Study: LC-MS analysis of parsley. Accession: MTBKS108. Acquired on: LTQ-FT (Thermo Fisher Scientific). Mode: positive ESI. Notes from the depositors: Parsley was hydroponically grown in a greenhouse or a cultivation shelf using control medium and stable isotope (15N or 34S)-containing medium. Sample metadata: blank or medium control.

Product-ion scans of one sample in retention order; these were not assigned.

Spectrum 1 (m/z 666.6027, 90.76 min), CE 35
|m/z|I|
|---|---|
|249.177|8|
|277.119|5|
|301.352|7|
|311.908|7|
|314.203|11|
|337.354|6|
|359.420|8|
|379.325|9|
|397.349|5|
|417.216|11|
|420.459|7|
|465.776|24|
|469.576|6|
|508.809|6|
|535.485|8|
|537.065|7|
|540.199|6|
|561.378|11|
|563.609|5|
|573.642|8|
|586.323|8|
|591.373|5|
|593.308|7|
|607.666|12|
|611.563|6|
|613.637|7|
|614.346|7|
|618.285|13|
|621.176|9|
|623.467|9|
|626.013|15|
|631.725|6|
|639.570|5|
|648.928|26|
|649.584|100|
|650.386|30|

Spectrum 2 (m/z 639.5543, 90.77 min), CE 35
|m/z|I|
|---|---|
|204.882|5|
|253.097|5|
|305.354|5|
|321.321|5|
|369.443|9|
|371.286|20|
|387.119|19|
|388.727|14|
|389.370|46|
|390.252|4|
|399.311|5|
|406.495|18|
|407.152|28|
|423.257|7|
|451.130|10|
|465.385|7|
|479.389|4|
|565.572|8|
|579.639|16|
|581.318|9|
|593.346|6|
|598.151|6|
|603.440|6|
|604.482|9|
|611.569|17|
|618.862|5|
|620.730|46|
|621.630|100|
|622.570|5|

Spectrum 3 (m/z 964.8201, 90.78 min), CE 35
|m/z|I|
|---|---|
|288.863|13|
|372.386|12|
|383.990|8|
|430.210|12|
|432.415|34|
|533.962|11|
|545.140|7|
|552.318|13|
|574.017|9|
|590.056|18|
|595.280|15|
|623.536|7|
|662.755|10|
|684.591|15|
|696.395|9|
|704.748|17|
|718.646|8|
|750.144|20|
|847.762|25|
|850.284|15|
|860.399|25|
|895.844|11|
|907.209|20|
|908.076|8|
|912.998|12|
|918.073|32|
|918.794|15|
|921.696|13|
|928.057|100|
|929.035|8|
|937.865|13|
|942.098|16|
|944.159|19|
|947.581|27|
|948.303|10|
|949.194|20|

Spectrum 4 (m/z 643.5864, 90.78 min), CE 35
|m/z|I|
|---|---|
|248.194|11|
|249.128|11|
|253.871|23|
|285.097|11|
|332.060|11|
|346.269|20|
|376.409|11|
|391.289|14|
|415.217|21|
|429.232|12|
|430.157|12|
|445.996|13|
|451.392|11|
|460.950|12|
|493.353|10|
|497.433|30|
|502.372|16|
|513.416|11|
|524.420|17|
|554.560|10|
|559.505|18|
|582.928|12|
|585.441|27|
|587.138|38|
|597.403|45|
|598.312|12|
|599.078|33|
|600.828|49|
|608.287|15|
|612.223|22|
|614.682|31|
|625.146|100|
|625.883|76|
|626.676|19|
|634.760|17|
|637.583|13|

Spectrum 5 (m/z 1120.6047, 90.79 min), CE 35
|m/z|I|
|---|---|
|463.681|76|
|540.782|24|
|579.712|16|
|592.168|31|
|594.417|62|
|616.586|58|
|630.445|26|
|637.654|31|
|665.578|21|
|777.688|40|
|781.568|24|
|811.965|40|
|816.355|20|
|850.281|35|
|930.408|13|
|970.949|57|
|1004.930|43|
|1039.506|49|
|1058.566|30|
|1066.664|100|
|1074.790|95|
|1093.883|19|
|1101.306|22|
|1103.893|62|
|1105.796|17|

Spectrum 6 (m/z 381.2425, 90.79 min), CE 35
|m/z|I|
|---|---|
|293.146|5|
|305.356|6|
|321.275|5|
|323.178|7|
|325.203|4|
|334.948|6|
|339.988|5|
|353.394|4|
|362.713|29|
|363.334|100|
|372.153|8|

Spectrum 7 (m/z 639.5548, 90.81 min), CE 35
|m/z|I|
|---|---|
|200.950|6|
|205.244|4|
|313.038|8|
|329.152|5|
|345.145|5|
|369.445|9|
|371.242|12|
|387.216|16|
|388.342|6|
|389.272|51|
|405.243|5|
|406.169|8|
|407.068|42|
|435.259|4|
|451.323|5|
|525.175|4|
|553.554|7|
|567.330|4|
|579.283|15|
|596.551|7|
|598.407|5|
|603.302|15|
|611.593|13|
|621.388|100|
|622.384|13|

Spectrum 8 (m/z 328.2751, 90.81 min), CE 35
|m/z|I|
|---|---|
|129.001|4|
|214.138|5|
|228.157|5|
|249.169|4|
|250.181|8|
|282.179|5|
|309.240|28|
|310.246|100|

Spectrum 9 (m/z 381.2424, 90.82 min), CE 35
|m/z|I|
|---|---|
|293.229|5|
|321.270|8|
|322.844|6|
|335.366|10|
|337.229|5|
|362.419|14|
|363.365|100|

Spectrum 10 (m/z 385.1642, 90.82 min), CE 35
|m/z|I|
|---|---|
|119.073|15|
|129.068|12|
|185.177|11|
|245.236|4|
|255.301|8|
|265.219|79|
|269.116|7|
|311.274|9|
|325.224|13|
|338.839|5|
|342.372|5|
|343.071|6|
|344.153|5|
|348.797|6|
|352.987|5|
|357.424|11|
|366.305|48|
|367.345|100|

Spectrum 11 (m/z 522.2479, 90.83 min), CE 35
|m/z|I|
|---|---|
|199.206|8|
|240.913|15|
|267.120|10|
|268.081|8|
|271.195|10|
|283.335|9|
|288.331|10|
|335.384|8|
|349.345|12|
|365.294|18|
|367.089|13|
|378.316|8|
|385.193|91|
|391.078|8|
|418.472|8|
|422.456|89|
|433.327|12|
|449.504|9|
|459.319|17|
|461.216|14|
|463.850|8|
|465.466|20|
|467.748|12|
|475.493|17|
|476.148|12|
|477.106|8|
|478.240|10|
|480.901|20|
|485.245|9|
|486.514|32|
|490.925|14|
|494.376|9|
|498.593|16|
|503.408|77|
|504.407|100|
|505.223|45|

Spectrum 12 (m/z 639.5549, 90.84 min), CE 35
|m/z|I|
|---|---|
|201.130|5|
|205.068|7|
|219.049|8|
|233.048|5|
|246.995|4|
|249.270|9|
|314.955|4|
|317.101|4|
|349.290|5|
|369.400|13|
|371.171|13|
|387.079|12|
|388.320|5|
|389.350|43|
|395.404|5|
|406.792|22|
|456.450|4|
|487.711|7|
|513.988|5|
|590.459|4|
|593.996|12|
|597.837|5|
|603.575|5|
|607.324|4|
|611.569|6|
|621.362|100|
|622.421|12|

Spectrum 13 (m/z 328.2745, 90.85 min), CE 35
|m/z|I|
|---|---|
|213.245|4|
|214.212|5|
|227.083|6|
|228.150|4|
|249.253|6|
|250.135|5|
|281.205|4|
|282.250|6|
|291.323|4|
|310.275|100|

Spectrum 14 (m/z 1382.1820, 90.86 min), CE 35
|m/z|I|
|---|---|
|691.436|50|
|1107.458|27|
|1179.308|16|
|1205.773|17|
|1271.784|29|
|1327.644|9|
|1353.843|100|
|1364.297|26|

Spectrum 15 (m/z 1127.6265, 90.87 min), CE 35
|m/z|I|
|---|---|
|465.139|30|
|589.548|72|
|773.638|53|
|833.158|86|
|842.702|47|
|847.580|15|
|873.789|17|
|1065.744|38|
|1070.557|12|
|1085.137|23|
|1109.394|100|

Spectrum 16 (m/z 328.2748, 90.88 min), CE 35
|m/z|I|
|---|---|
|129.017|5|
|213.095|5|
|214.153|5|
|249.083|7|
|250.140|6|
|282.267|6|
|309.213|36|
|310.250|100|

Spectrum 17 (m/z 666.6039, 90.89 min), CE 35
|m/z|I|
|---|---|
|307.299|5|
|311.230|4|
|313.217|4|
|358.138|5|
|368.296|5|
|370.956|5|
|383.140|4|
|397.230|8|
|435.453|11|
|439.529|15|
|465.357|5|
|469.428|6|
|501.145|6|
|506.159|7|
|507.467|7|
|526.451|6|
|546.532|4|
|551.713|8|
|553.383|10|
|579.453|6|
|593.575|5|
|606.569|4|
|620.838|5|
|623.722|5|
|626.372|4|
|631.530|10|
|632.330|6|
|633.345|5|
|635.731|4|
|638.667|5|
|640.125|16|
|645.385|9|
|648.683|20|
|649.550|100|
|650.689|10|
|652.463|9|

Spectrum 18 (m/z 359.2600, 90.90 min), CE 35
|m/z|I|
|---|---|
|202.149|6|
|251.196|15|
|265.283|6|
|341.350|100|

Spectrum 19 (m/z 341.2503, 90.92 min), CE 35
|m/z|I|
|---|---|
|135.139|4|
|169.045|4|
|187.104|4|
|247.067|6|
|305.319|4|
|323.244|100|

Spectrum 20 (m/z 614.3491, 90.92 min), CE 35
|m/z|I|
|---|---|
|253.246|8|
|265.194|10|
|267.230|10|
|282.288|27|
|283.133|14|
|294.225|8|
|331.268|8|
|338.853|10|
|341.121|11|
|361.300|9|
|403.494|10|
|407.306|17|
|422.087|8|
|434.725|13|
|441.324|8|
|456.800|9|
|467.372|19|
|483.524|13|
|487.546|14|
|488.421|11|
|513.589|8|
|521.075|10|
|525.450|23|
|533.648|10|
|547.548|17|
|555.630|22|
|557.627|8|
|564.388|14|
|568.085|21|
|569.192|27|
|570.433|23|
|578.517|9|
|582.491|10|
|595.448|28|
|596.608|100|
|597.457|9|

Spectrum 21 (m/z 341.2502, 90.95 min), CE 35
|m/z|I|
|---|---|
|143.027|4|
|173.139|5|
|247.279|5|
|305.259|5|
|323.256|100|

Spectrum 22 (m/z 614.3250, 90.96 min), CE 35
|m/z|I|
|---|---|
|266.069|14|
|279.054|9|
|283.332|21|
|312.274|11|
|333.131|8|
|360.295|20|
|392.679|12|
|408.799|9|
|412.277|11|
|423.313|11|
|425.379|12|
|427.352|9|
|441.399|15|
|454.867|14|
|466.247|9|
|471.289|9|
|483.546|13|
|495.292|13|
|512.295|24|
|521.346|14|
|525.006|15|
|547.460|20|
|549.989|10|
|551.258|9|
|553.717|17|
|554.680|14|
|567.572|28|
|568.714|19|
|569.821|10|
|577.701|26|
|585.910|11|
|587.169|10|
|595.442|42|
|596.248|100|
|596.907|43|
|604.633|10|

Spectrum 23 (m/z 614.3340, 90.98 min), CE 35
|m/z|I|
|---|---|
|220.968|8|
|282.085|22|
|283.213|23|
|284.196|11|
|295.061|12|
|329.039|7|
|330.093|7|
|347.385|10|
|355.115|16|
|380.758|11|
|383.124|29|
|388.725|7|
|391.755|8|
|410.165|13|
|415.402|7|
|430.320|9|
|448.355|8|
|463.522|10|
|467.498|7|
|469.167|10|
|492.511|7|
|514.828|13|
|516.209|11|
|533.466|11|
|553.104|11|
|554.762|13|
|555.472|8|
|556.352|16|
|557.399|8|
|567.722|38|
|570.187|19|
|578.419|20|
|595.510|100|
|596.474|43|
|597.482|17|
|604.975|10|

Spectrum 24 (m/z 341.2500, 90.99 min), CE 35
|m/z|I|
|---|---|
|120.958|5|
|135.029|4|
|173.062|4|
|187.053|4|
|247.291|5|
|305.353|6|
|323.247|100|

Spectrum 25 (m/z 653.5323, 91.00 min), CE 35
|m/z|I|
|---|---|
|389.461|4|
|403.250|5|
|565.549|5|
|609.176|4|
|634.677|8|
|635.677|100|

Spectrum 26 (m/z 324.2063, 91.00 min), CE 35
|m/z|I|
|---|---|
|212.092|4|
|268.176|100|

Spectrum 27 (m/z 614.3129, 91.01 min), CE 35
|m/z|I|
|---|---|
|187.081|7|
|221.212|10|
|237.094|11|
|267.320|11|
|271.309|7|
|283.263|20|
|295.248|15|
|297.329|6|
|303.054|8|
|323.299|12|
|364.342|7|
|382.302|9|
|389.797|14|
|396.766|8|
|413.790|8|
|441.113|8|
|455.527|12|
|498.462|13|
|513.587|8|
|551.215|17|
|553.573|8|
|554.399|11|
|555.293|9|
|567.135|20|
|567.866|18|
|569.109|23|
|569.883|6|
|570.558|27|
|571.684|8|
|573.096|8|
|586.372|8|
|588.980|7|
|595.385|81|
|596.089|100|
|597.191|45|
|599.262|6|

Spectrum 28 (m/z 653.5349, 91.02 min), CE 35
|m/z|I|
|---|---|
|403.355|5|
|635.573|100|

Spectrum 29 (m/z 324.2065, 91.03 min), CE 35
|m/z|I|
|---|---|
|268.177|100|

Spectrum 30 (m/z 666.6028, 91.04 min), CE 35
|m/z|I|
|---|---|
|255.152|7|
|262.979|5|
|309.314|8|
|389.830|13|
|393.300|9|
|399.133|8|
|415.398|5|
|417.395|7|
|424.739|5|
|437.468|5|
|439.495|17|
|453.188|8|
|455.291|7|
|457.686|9|
|471.401|6|
|495.524|9|
|503.482|8|
|521.411|7|
|523.775|9|
|538.271|6|
|577.412|7|
|587.653|11|
|603.549|9|
|605.663|10|
|607.455|7|
|609.332|7|
|618.488|6|
|621.297|6|
|623.645|6|
|624.572|11|
|631.549|9|
|637.592|16|
|649.547|100|
|650.338|10|
|653.102|6|
|663.516|5|

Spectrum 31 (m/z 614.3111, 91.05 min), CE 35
|m/z|I|
|---|---|
|193.191|14|
|208.180|7|
|211.962|8|
|269.149|7|
|282.350|24|
|283.313|41|
|291.049|7|
|301.332|15|
|309.367|8|
|322.246|7|
|325.153|7|
|331.210|20|
|340.191|8|
|352.904|11|
|355.149|9|
|390.721|8|
|407.467|7|
|461.684|8|
|476.516|9|
|478.993|8|
|510.223|14|
|521.194|10|
|523.258|7|
|525.508|7|
|555.378|8|
|556.722|9|
|567.770|67|
|568.549|10|
|570.671|9|
|576.238|6|
|577.658|11|
|578.526|24|
|579.313|12|
|583.531|9|
|595.668|56|
|596.396|100|

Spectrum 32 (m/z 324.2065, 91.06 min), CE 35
|m/z|I|
|---|---|
|268.263|100|

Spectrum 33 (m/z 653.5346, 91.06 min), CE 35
|m/z|I|
|---|---|
|265.315|5|
|403.495|10|
|593.603|5|
|607.363|5|
|617.370|7|
|634.987|34|
|635.685|100|

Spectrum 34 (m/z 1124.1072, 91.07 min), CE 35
|m/z|I|
|---|---|
|462.331|10|
|483.555|33|
|551.573|13|
|561.326|32|
|569.570|6|
|637.211|24|
|653.108|46|
|700.957|14|
|727.263|40|
|744.524|16|
|771.925|7|
|775.418|23|
|779.482|46|
|817.391|13|
|824.426|45|
|831.741|11|
|833.010|21|
|841.931|25|
|859.625|100|
|865.477|14|
|867.665|28|
|881.689|32|
|939.333|8|
|964.088|30|
|967.274|10|
|980.024|17|
|992.204|13|
|1007.533|36|
|1037.966|73|
|1039.100|27|
|1063.365|10|
|1077.892|27|
|1106.007|82|

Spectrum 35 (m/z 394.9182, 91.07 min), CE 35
|m/z|I|
|---|---|
|209.138|5|
|255.098|6|
|267.777|5|
|279.139|6|
|293.180|5|
|296.038|5|
|302.336|8|
|304.288|21|
|305.117|5|
|319.363|4|
|321.170|4|
|337.373|9|
|345.043|4|
|348.263|100|
|349.425|38|
|351.303|6|
|365.311|7|
|376.281|45|
|377.363|86|
|385.420|5|

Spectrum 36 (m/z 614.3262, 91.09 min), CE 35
|m/z|I|
|---|---|
|212.937|12|
|221.103|10|
|227.202|10|
|235.290|10|
|253.099|8|
|282.267|39|
|283.320|39|
|295.119|23|
|349.363|18|
|385.234|8|
|396.402|13|
|407.167|21|
|407.870|8|
|408.709|21|
|421.467|8|
|441.367|22|
|464.318|8|
|504.905|8|
|525.327|33|
|539.400|9|
|542.121|10|
|546.860|13|
|551.575|9|
|554.375|8|
|555.433|12|
|565.084|9|
|567.555|22|
|568.301|43|
|568.903|26|
|577.578|16|
|582.682|10|
|583.666|9|
|588.248|7|
|595.677|100|
|596.543|69|
|597.389|29|

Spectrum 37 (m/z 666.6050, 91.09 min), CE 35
|m/z|I|
|---|---|
|311.328|8|
|330.391|4|
|344.273|6|
|351.073|6|
|352.299|4|
|367.339|6|
|381.844|5|
|406.381|6|
|408.336|5|
|415.298|5|
|463.986|5|
|465.402|7|
|479.742|6|
|506.755|5|
|509.514|7|
|516.096|6|
|516.932|7|
|527.642|9|
|545.297|9|
|554.374|6|
|564.430|4|
|581.110|6|
|592.296|7|
|605.633|7|
|607.335|10|
|611.297|6|
|621.333|13|
|622.315|12|
|622.925|5|
|630.961|7|
|642.592|4|
|643.362|4|
|646.666|5|
|648.505|100|
|649.523|17|
|660.094|5|

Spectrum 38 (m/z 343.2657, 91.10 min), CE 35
|m/z|I|
|---|---|
|109.091|6|
|249.255|4|
|301.335|7|
|307.231|5|
|325.343|100|

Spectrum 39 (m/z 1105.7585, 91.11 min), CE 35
|m/z|I|
|---|---|
|447.350|27|
|525.331|5|
|550.627|8|
|621.926|11|
|625.810|20|
|774.229|20|
|783.813|32|
|792.998|46|
|816.684|19|
|842.385|7|
|871.920|23|
|904.667|9|
|906.031|11|
|915.176|10|
|975.835|14|
|979.740|37|
|1004.665|17|
|1015.354|9|
|1045.866|38|
|1055.572|14|
|1061.024|11|
|1065.578|23|
|1069.735|39|
|1085.031|27|
|1087.807|20|
|1093.083|100|

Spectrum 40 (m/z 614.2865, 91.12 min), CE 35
|m/z|I|
|---|---|
|253.289|14|
|273.810|10|
|276.259|12|
|280.097|16|
|283.330|40|
|307.336|16|
|311.125|19|
|355.387|12|
|361.231|10|
|372.811|21|
|394.433|15|
|406.979|13|
|415.096|16|
|425.411|29|
|441.200|16|
|455.195|14|
|465.717|20|
|469.078|12|
|507.089|13|
|511.501|11|
|515.537|10|
|521.067|10|
|527.306|14|
|552.503|15|
|553.712|21|
|554.495|29|
|555.224|19|
|556.209|14|
|564.877|13|
|567.544|98|
|568.347|33|
|569.413|30|
|572.685|20|
|595.685|100|
|596.484|82|
|597.441|22|
